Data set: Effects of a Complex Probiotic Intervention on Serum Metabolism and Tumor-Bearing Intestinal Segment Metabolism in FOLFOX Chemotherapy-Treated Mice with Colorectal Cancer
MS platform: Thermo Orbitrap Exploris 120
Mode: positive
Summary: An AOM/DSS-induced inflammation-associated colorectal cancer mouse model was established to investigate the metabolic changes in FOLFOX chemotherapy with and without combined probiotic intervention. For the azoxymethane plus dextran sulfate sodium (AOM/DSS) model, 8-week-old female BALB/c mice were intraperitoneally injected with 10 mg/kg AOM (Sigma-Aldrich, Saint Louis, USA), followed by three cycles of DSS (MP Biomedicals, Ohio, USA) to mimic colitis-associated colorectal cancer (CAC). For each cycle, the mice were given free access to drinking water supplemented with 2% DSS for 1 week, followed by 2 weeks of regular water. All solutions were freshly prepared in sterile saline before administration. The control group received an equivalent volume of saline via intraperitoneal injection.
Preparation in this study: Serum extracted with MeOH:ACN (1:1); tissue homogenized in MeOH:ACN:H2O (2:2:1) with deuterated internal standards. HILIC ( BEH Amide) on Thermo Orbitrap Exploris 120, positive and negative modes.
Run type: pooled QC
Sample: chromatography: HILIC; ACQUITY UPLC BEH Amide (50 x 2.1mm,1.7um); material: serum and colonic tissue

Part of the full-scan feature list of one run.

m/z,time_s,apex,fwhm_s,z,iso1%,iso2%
221.042,167,4.7e5,3,-,-,-
237.098,167,3.0e5,7,-,-,-
302.160,167,2.8e5,3,-,-,-
150.078,167,1.9e5,3,-,-,-
249.037,167,1.8e5,6,-,-,-
379.064,167,1.5e5,8,-,-,-
245.066,167,1.5e5,5,-,-,-
174.055,167,1.3e5,8,-,-,-
198.021,167,1.3e5,4,-,-,-
126.991,167,1.2e5,9,-,-,-
114.055,167,1.2e5,8,-,-,-
304.061,167,1.2e5,7,-,-,-
280.070,167,1.1e5,5,-,-,-
261.077,167,9.3e4,7,-,-,-
144.113,167,8.9e4,10,-,-,-
225.207,167,7.7e4,12,-,-,-
473.136,167,7.3e4,5,-,-,-
180.049,167,2.4e6,5,1,4,-
430.316,167,1.2e6,3,-,-,-
239.100,167,1.2e6,3,-,-,-
224.113,167,7.6e5,3,-,-,-
246.095,167,7.4e5,4,-,-,-
267.095,167,7.2e5,3,-,-,-
111.017,167,4.9e5,7,-,-,-
255.074,167,3.6e5,3,-,-,-
283.069,167,3.4e5,3,-,-,-
286.090,167,3.3e5,8,1,28,-
206.102,167,2.4e5,3,-,-,-
386.124,167,2.2e5,6,-,-,-
302.064,167,1.9e5,7,-,-,-
262.069,167,1.6e5,3,-,-,-
211.069,167,1.6e5,3,-,-,-
264.096,167,1.5e5,5,-,-,-
559.118,167,1.1e5,3,-,-,-
477.213,167,1.1e5,6,-,-,-
360.127,167,1.1e5,5,-,-,-
292.127,167,9.9e4,6,-,-,-
548.162,167,9.5e4,4,-,-,-
291.033,167,9.5e4,4,-,-,-
99.055,167,9.1e4,10,-,-,-
252.157,167,8.4e4,4,-,-,-
528.198,167,7.2e4,5,-,-,-
346.072,167,7.2e4,5,-,-,-
178.071,167,7.2e4,3,-,-,-
265.077,167,7.2e4,3,-,-,-
347.150,167,6.4e4,4,-,-,-
100.112,167,6.2e4,10,-,-,-
113.046,167,6.0e4,7,-,-,-
158.067,168,2.5e6,3,1,5,-
582.120,168,2.3e6,3,1,21,-
462.077,168,1.4e6,3,1,16,-
383.116,168,1.4e6,5,1,12,-
140.068,168,9.4e5,5,-,-,-
566.143,168,8.4e5,3,1,31,-
323.040,168,7.9e5,3,-,-,-
278.574,168,5.7e5,3,-,-,-
392.105,168,5.2e5,6,1,30,-
116.047,168,4.3e5,3,-,-,-
266.036,168,3.8e5,3,-,-,-
244.079,168,3.8e5,8,-,-,-
492.088,168,3.6e5,3,-,-,-
459.102,168,3.4e5,4,-,-,-
402.057,168,3.3e5,3,-,-,-
419.080,168,3.2e5,2,-,-,-
85.028,168,3.2e5,3,-,-,-
244.058,168,2.8e5,3,-,-,-
399.080,168,2.6e5,4,-,-,-
348.078,168,2.2e5,4,-,-,-
115.061,168,2.2e5,4,-,-,-
294.068,168,2.2e5,3,-,-,-
265.592,168,2.0e5,3,-,-,-
300.024,168,2.0e5,3,-,-,-
301.061,168,1.9e5,3,-,-,-
158.996,168,1.9e5,6,-,-,-
307.026,168,1.8e5,8,-,-,-
98.035,168,1.8e5,3,-,-,-
266.172,168,1.6e5,6,-,-,-
282.583,168,1.5e5,3,-,-,-
192.055,168,1.4e5,3,-,-,-
307.062,168,1.4e5,3,-,-,-
184.046,168,1.4e5,8,-,-,-
264.145,168,1.2e5,3,-,-,-
330.098,168,1.2e5,6,-,-,-
342.035,168,1.1e5,3,-,-,-
143.019,168,1.1e5,3,-,-,-
289.072,168,8.9e4,5,-,-,-
487.034,168,7.7e4,5,-,-,-
200.044,169,1.8e6,3,2,16,-
279.039,169,1.4e6,5,1,12,-
282.013,169,1.2e6,4,-,-,-
435.058,169,9.3e5,3,-,-,-
263.061,169,7.1e5,5,-,-,-
220.557,169,6.5e5,3,-,-,-
245.150,169,5.1e5,8,-,-,-
437.055,169,3.0e5,3,-,-,-
151.039,169,2.9e5,3,-,-,-
184.003,169,2.3e5,5,-,-,-
364.055,169,1.8e5,5,-,-,-
587.131,169,1.8e5,3,-,-,-
386.146,169,1.3e5,3,-,-,-
